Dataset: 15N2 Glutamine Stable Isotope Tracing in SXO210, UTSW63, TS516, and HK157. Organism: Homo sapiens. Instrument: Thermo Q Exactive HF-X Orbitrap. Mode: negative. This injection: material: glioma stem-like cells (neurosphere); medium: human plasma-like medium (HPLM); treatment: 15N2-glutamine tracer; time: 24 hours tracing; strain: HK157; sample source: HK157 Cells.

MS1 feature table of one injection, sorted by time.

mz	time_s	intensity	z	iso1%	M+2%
347.932	356	1.5e5	-	-	-
281.903	356	8.1e4	-	-	-
184.981	356	6.9e4	-	-	-
219.977	356	6.4e4	-	-	-
334.933	356	4.6e4	-	-	-
204.000	356	4.4e4	-	-	-
186.958	356	4.3e4	-	-	-
225.994	356	3.5e4	-	-	-
146.999	357	1.4e5	-	-	-
146.933	357	1.4e5	-	-	-
148.970	357	1.3e5	-	-	-
265.929	357	1.3e5	-	-	-
146.969	357	8.4e4	-	-	-
249.955	357	7.8e4	-	-	-
305.922	357	7.6e4	-	-	-
147.963	357	6.8e4	-	-	-
223.919	357	6.0e4	-	-	-
183.984	357	5.9e4	-	-	-
164.938	357	5.7e4	-	-	-
485.902	357	4.6e4	-	-	-
143.991	358	5.1e5	-	-	-
101.981	358	1.6e5	-	-	-
141.012	358	1.1e5	-	-	-
331.959	358	9.5e4	-	-	-
363.906	358	9.2e4	-	-	-
156.963	358	6.8e4	-	-	-
289.948	358	6.7e4	-	-	-
203.023	358	5.1e4	-	-	-
445.910	358	4.7e4	-	-	-
330.942	358	3.5e4	-	-	-
103.040	359	2.6e5	-	-	-
501.876	359	3.6e4	-	-	-
157.027	360	5.0e4	-	-	-
203.023	361	6.0e4	-	-	-
548.899	361	4.4e4	-	-	-
89.024	363	5.8e5	-	-	-
368.919	363	8.3e4	-	-	-
318.864	363	6.0e4	-	-	-
374.920	363	4.6e4	-	-	-
318.921	364	1.9e5	-	-	-
157.994	364	1.3e5	-	-	-
168.993	364	5.9e4	-	-	-
384.986	364	4.9e4	-	-	-
242.078	364	4.5e4	-	-	-
168.986	364	4.5e4	-	-	-
141.025	364	4.2e4	-	-	-
302.890	365	1.2e5	-	-	-
416.898	365	6.6e4	-	-	-
466.953	365	5.6e4	-	-	-
508.964	365	5.2e4	-	-	-
119.037	365	3.9e4	-	-	-
307.067	366	4.4e4	-	-	-
141.007	366	4.3e4	-	-	-
100.985	366	4.2e4	-	-	-
120.038	367	1.4e5	-	-	-
160.061	367	1.2e5	-	-	-
169.030	367	1.1e5	-	-	-
225.064	367	7.6e4	-	-	-
323.041	367	5.9e4	-	-	-
301.059	367	4.4e4	-	-	-
111.039	367	4.3e4	-	-	-
203.082	368	6.8e5	1	11	-
285.085	368	8.8e4	-	-	-
224.858	368	8.5e4	-	-	-
241.038	368	6.5e4	-	-	-
248.918	368	4.5e4	-	-	-
320.919	368	3.7e4	-	-	-
187.001	370	2.6e5	-	-	-
174.002	370	1.7e5	-	-	-
211.020	370	1.3e5	-	-	-
226.994	370	8.7e4	-	-	-
157.012	370	7.9e4	-	-	-
208.983	370	7.3e4	-	-	-
374.968	370	6.7e4	-	-	-
292.966	370	6.4e4	-	-	-
372.989	370	5.7e4	-	-	-
189.057	370	5.1e4	-	-	-
308.939	370	4.5e4	-	-	-
358.994	370	4.0e4	-	-	-
288.986	370	4.0e4	-	-	-
151.026	370	3.9e4	-	-	-
190.993	370	3.9e4	-	-	-
112.040	370	3.6e4	-	-	-
186.045	371	4.9e5	-	-	-
201.038	371	4.6e5	-	-	-
129.017	371	1.3e5	-	-	-
115.021	371	1.2e5	-	-	-
217.012	371	1.1e5	-	-	-
290.986	371	1.0e5	-	-	-
247.013	371	9.2e4	-	-	-
320.997	371	7.2e4	-	-	-
253.030	371	6.5e4	-	-	-
233.021	371	6.3e4	-	-	-
133.031	371	5.7e4	-	-	-
231.036	371	5.6e4	-	-	-
146.983	371	5.5e4	-	-	-
390.942	371	5.4e4	-	-	-
224.860	371	5.2e4	-	-	-
270.975	371	5.2e4	-	-	-
124.974	371	4.6e4	-	-	-
138.031	371	4.2e4	-	-	-
306.960	371	3.7e4	-	-	-
313.039	371	3.6e4	-	-	-
167.057	371	3.6e4	-	-	-
148.043	372	2.1e5	-	-	-
193.009	372	9.5e4	-	-	-
275.012	372	7.9e4	-	-	-
230.047	372	6.6e4	-	-	-
105.019	372	5.0e4	-	-	-
189.976	372	4.0e4	-	-	-
270.942	373	3.7e4	-	-	-
410.987	374	9.2e4	-	-	-
203.023	375	1.0e5	-	-	-
458.966	375	4.1e4	-	-	-
128.010	377	3.6e5	-	-	-
278.929	377	1.9e5	-	-	-
426.961	377	1.4e5	-	-	-
442.935	377	1.2e5	-	-	-
248.057	377	6.8e4	-	-	-
368.976	377	6.4e4	-	-	-
262.955	378	4.4e5	-	-	-
360.932	378	2.1e5	-	-	-
524.938	378	7.6e4	-	-	-
498.901	378	6.8e4	-	-	-
376.963	378	6.7e4	-	-	-
376.906	378	6.3e4	-	-	-
564.931	378	4.7e4	-	-	-
229.042	378	3.6e4	-	-	-
622.915	378	3.5e4	-	-	-
99.006	379	3.1e5	-	-	-
146.046	379	6.2e4	-	-	-
276.943	379	4.3e4	-	-	-
202.029	379	4.1e4	-	-	-
514.875	379	3.9e4	-	-	-
344.958	380	2.6e5	-	-	-
158.989	380	2.1e5	-	-	-
173.056	380	7.6e4	-	-	-
540.912	380	6.6e4	-	-	-
548.957	380	3.7e4	-	-	-
140.985	381	1.6e5	-	-	-
384.951	381	1.0e5	-	-	-
334.895	381	6.9e4	-	-	-
352.104	381	4.5e4	-	-	-
307.112	383	2.3e5	1	19	-
384.893	383	1.0e5	-	-	-
143.021	383	9.2e4	-	-	-
338.998	383	4.0e4	-	-	-
141.047	384	1.8e5	-	-	-
174.992	384	1.6e5	-	-	-
400.924	384	1.1e5	-	-	-
229.134	384	7.0e4	-	-	-
482.870	384	4.9e4	-	-	-
328.984	385	1.9e5	-	-	-
302.947	385	1.9e5	-	-	-
482.928	385	8.8e4	-	-	-
152.002	385	7.9e4	-	-	-
466.896	385	6.7e4	-	-	-
256.995	385	4.8e4	-	-	-
157.028	385	4.6e4	-	-	-
463.011	385	4.1e4	-	-	-
564.873	385	3.7e4	-	-	-
580.905	385	3.6e4	-	-	-
141.013	386	1.3e5	-	-	-
141.007	386	3.6e4	-	-	-
72.993	387	6.1e5	-	-	-
141.048	387	1.9e5	-	-	-
74.025	387	1.5e5	-	-	-
198.038	387	1.2e5	-	-	-
141.020	387	1.0e5	-	-	-
168.994	387	4.4e4	-	-	-
220.020	387	4.0e4	-	-	-
201.013	388	9.4e4	-	-	-
203.023	388	9.1e4	-	-	-
400.000	390	6.9e4	-	-	-
198.075	390	6.4e4	-	-	-
415.974	390	5.1e4	-	-	-
267.075	390	4.4e4	-	-	-
302.023	390	4.3e4	-	-	-
156.955	390	4.0e4	-	-	-
199.033	391	2.9e5	-	-	-
251.101	391	2.7e5	-	-	-
212.033	391	2.0e5	-	-	-
197.056	391	1.5e5	-	-	-
172.014	391	1.2e5	-	-	-
256.067	391	1.0e5	-	-	-
168.985	391	9.7e4	-	-	-
154.048	391	8.4e4	-	-	-
317.997	391	7.2e4	-	-	-
252.098	391	6.9e4	-	-	-
278.062	391	6.8e4	-	-	-
215.007	391	5.8e4	-	-	-
482.003	391	4.9e4	-	-	-
354.048	391	4.5e4	-	-	-
416.031	391	4.1e4	-	-	-
357.990	391	3.8e4	-	-	-
213.030	391	3.7e4	-	-	-
253.080	391	3.7e4	-	-	-
384.026	391	3.6e4	-	-	-
151.061	392	6.7e5	-	-	-
109.004	392	4.6e5	-	-	-
196.072	392	2.7e5	-	-	-
117.069	392	2.1e5	-	-	-
156.007	392	1.3e5	-	-	-
112.017	392	1.1e5	-	-	-
272.045	392	8.3e4	-	-	-
155.010	392	7.7e4	-	-	-
200.030	392	5.0e4	-	-	-
157.004	392	4.9e4	-	-	-
236.051	392	4.5e4	-	-	-
209.004	392	4.4e4	-	-	-
174.011	392	3.8e4	-	-	-
182.043	393	8.6e4	-	-	-
117.075	393	5.7e4	-	-	-
105.019	395	2.6e5	-	-	-
166.994	395	5.2e4	-	-	-
346.916	395	3.9e4	-	-	-
142.975	396	4.6e5	-	-	-
112.985	396	3.9e5	-	-	-
140.986	396	2.4e5	-	-	-
202.987	396	1.8e5	-	-	-
91.004	396	1.7e5	-	-	-
210.038	396	1.4e5	-	-	-
213.013	396	1.2e5	-	-	-
187.010	396	1.1e5	-	-	-
211.035	396	6.7e4	-	-	-
150.017	396	6.3e4	-	-	-
248.939	396	5.6e4	-	-	-
214.010	396	4.7e4	-	-	-
330.942	396	4.4e4	-	-	-
188.971	396	4.3e4	-	-	-
151.014	396	3.9e4	-	-	-
256.086	398	5.8e4	-	-	-
84.991	398	4.6e4	-	-	-
144.973	398	4.5e4	-	-	-
188.010	398	4.0e4	-	-	-
133.004	399	4.1e4	-	-	-
305.079	400	1.2e5	-	-	-
519.154	400	4.4e4	-	-	-
185.118	400	3.8e4	-	-	-
322.069	401	5.4e5	1	10	-
497.172	401	3.9e5	1	14	8
295.050	401	2.2e5	1	13	35
338.043	401	1.8e5	-	-	-
105.019	401	1.7e5	-	-	-
257.057	401	1.1e5	-	-	-
203.023	401	7.3e4	-	-	-
396.985	401	7.3e4	-	-	-
238.091	401	6.2e4	-	-	-
463.013	401	5.6e4	-	-	-
539.010	401	4.2e4	-	-	-
273.031	401	4.1e4	-	-	-
335.068	402	4.1e5	1	10	8
275.047	402	3.6e5	-	-	-
513.146	402	2.0e5	-	-	-
341.076	402	1.9e5	-	-	-
401.097	402	1.6e5	-	-	-
357.050	402	1.5e5	1	12	-
423.079	402	1.1e5	-	-	-
417.071	402	1.0e5	-	-	-
397.043	402	9.3e4	-	-	-
521.056	402	8.5e4	-	-	-
79.957	402	8.4e4	-	-	-
311.024	402	6.9e4	-	-	-
381.010	402	6.7e4	-	-	-
537.031	402	5.9e4	-	-	-
238.088	402	5.8e4	-	-	-
505.082	402	5.6e4	-	-	-
395.080	402	5.5e4	-	-	-
478.988	402	5.3e4	-	-	-
523.036	402	4.7e4	-	-	-
381.069	402	4.2e4	-	-	-
255.016	402	4.1e4	-	-	-
248.114	402	3.7e4	-	-	-
439.053	403	1.1e5	-	-	-
224.858	403	6.9e4	-	-	-
218.006	403	5.7e4	-	-	-
477.083	403	5.5e4	-	-	-
413.017	403	4.1e4	-	-	-
201.025	405	7.6e5	1	6	13
140.985	406	2.1e5	-	-	-
124.973	406	4.3e4	-	-	-
354.972	407	3.7e4	-	-	-
127.001	408	7.5e5	-	-	-
223.020	408	2.5e5	-	-	-
238.994	408	1.0e5	-	-	-
365.031	408	6.0e4	-	-	-
156.998	408	4.7e4	-	-	-
299.006	409	1.1e5	-	-	-
202.026	409	1.0e5	-	-	-
278.986	409	9.1e4	-	-	-
198.015	409	7.9e4	-	-	-
403.000	409	6.6e4	-	-	-
376.906	409	5.9e4	-	-	-
294.960	409	3.8e4	-	-	-
502.947	409	3.6e4	-	-	-
305.023	410	1.3e5	-	-	-
360.989	410	1.2e5	-	-	-
236.992	410	1.1e5	-	-	-
220.119	410	1.1e5	-	-	-
345.015	410	9.6e4	-	-	-
169.031	410	8.1e4	-	-	-
228.049	410	6.6e4	-	-	-
524.938	410	6.6e4	-	-	-
168.985	410	6.2e4	-	-	-
387.026	410	6.0e4	-	-	-
458.909	410	5.1e4	-	-	-
231.023	410	4.3e4	-	-	-
102.019	412	4.6e5	-	-	-
140.986	412	1.9e5	-	-	-
141.013	412	9.3e4	-	-	-
203.023	412	7.6e4	-	-	-
105.019	412	6.9e4	-	-	-
564.930	412	5.3e4	-	-	-
141.021	412	4.4e4	-	-	-
580.905	412	3.8e4	-	-	-
72.993	413	7.1e5	-	-	-
263.012	413	1.1e5	-	-	-
442.992	413	4.9e4	-	-	-
132.982	413	4.7e4	-	-	-
137.035	414	9.4e4	-	-	-
284.051	414	7.5e4	-	-	-
300.025	414	6.3e4	-	-	-
278.043	414	5.8e4	-	-	-
168.993	414	4.9e4	-	-	-
176.056	414	4.6e4	-	-	-
464.031	414	4.4e4	-	-	-
186.997	415	2.2e5	-	-	-
262.069	415	1.6e5	1	14	-
184.022	415	1.5e5	-	-	-
202.048	415	1.2e5	-	-	-
282.083	415	9.5e4	-	-	-
218.022	415	8.1e4	-	-	-
159.978	415	4.0e4	-	-	-
124.001	416	7.2e4	-	-	-
203.023	416	6.9e4	-	-	-
382.028	416	4.4e4	-	-	-
265.044	416	4.4e4	-	-	-
89.026	417	4.6e4	-	-	-
72.993	419	7.3e5	-	-	-
128.010	419	4.4e5	-	-	-
99.006	419	3.2e5	-	-	-
119.059	419	6.3e4	-	-	-
157.062	419	3.6e4	-	-	-
75.009	420	4.7e5	-	-	-
170.997	420	2.9e5	-	-	-
154.947	420	2.8e5	-	-	-
336.971	420	3.6e4	-	-	-
173.957	421	1.2e5	-	-	-
116.972	422	4.0e5	-	-	-
174.954	422	8.6e4	-	-	-
205.052	422	5.0e4	-	-	-
220.082	423	4.4e4	-	-	-
102.056	425	5.0e5	-	-	-
320.914	425	4.7e4	-	-	-
142.996	425	4.7e4	-	-	-
159.041	425	3.9e4	-	-	-
228.018	426	1.3e5	-	-	-
192.087	426	9.7e4	-	-	-
235.953	426	4.3e4	-	-	-
181.072	427	6.1e5	-	-	-
141.048	427	1.2e5	-	-	-
234.999	427	6.2e4	-	-	-
336.887	427	3.7e4	-	-	-
174.978	428	3.9e4	-	-	-
152.995	429	5.8e5	-	-	-
78.959	429	1.8e5	-	-	-
185.994	430	6.5e5	-	-	-
230.032	430	1.7e5	-	-	-
168.985	430	8.9e4	-	-	-
218.033	430	7.2e4	-	-	-
119.059	430	5.4e4	-	-	-
224.859	430	4.4e4	-	-	-
138.019	432	4.6e4	-	-	-
124.040	432	4.0e4	-	-	-
464.065	432	3.8e4	-	-	-
496.013	432	3.8e4	-	-	-
278.077	433	6.9e5	1	7	-
78.959	433	6.5e5	-	-	-
254.033	433	5.4e5	1	6	25
294.051	433	2.1e5	-	-	-
415.138	433	1.8e5	-	-	-
398.036	433	1.5e5	-	-	-
360.080	433	1.3e5	-	-	-
274.051	433	1.2e5	-	-	-
382.062	433	1.2e5	-	-	-
281.052	433	9.8e4	-	-	-
376.137	433	9.5e4	-	-	-
358.018	433	9.0e4	-	-	-
376.054	433	7.2e4	-	-	-
431.112	433	7.1e4	-	-	-
480.039	433	6.9e4	-	-	-
336.036	433	6.5e4	-	-	-
414.010	433	6.1e4	-	-	-
349.947	433	5.2e4	-	-	-
316.033	433	4.7e4	-	-	-
236.067	433	4.6e4	-	-	-
455.995	433	4.5e4	-	-	-
375.989	433	4.1e4	-	-	-
471.969	433	3.8e4	-	-	-
297.026	433	3.6e4	-	-	-
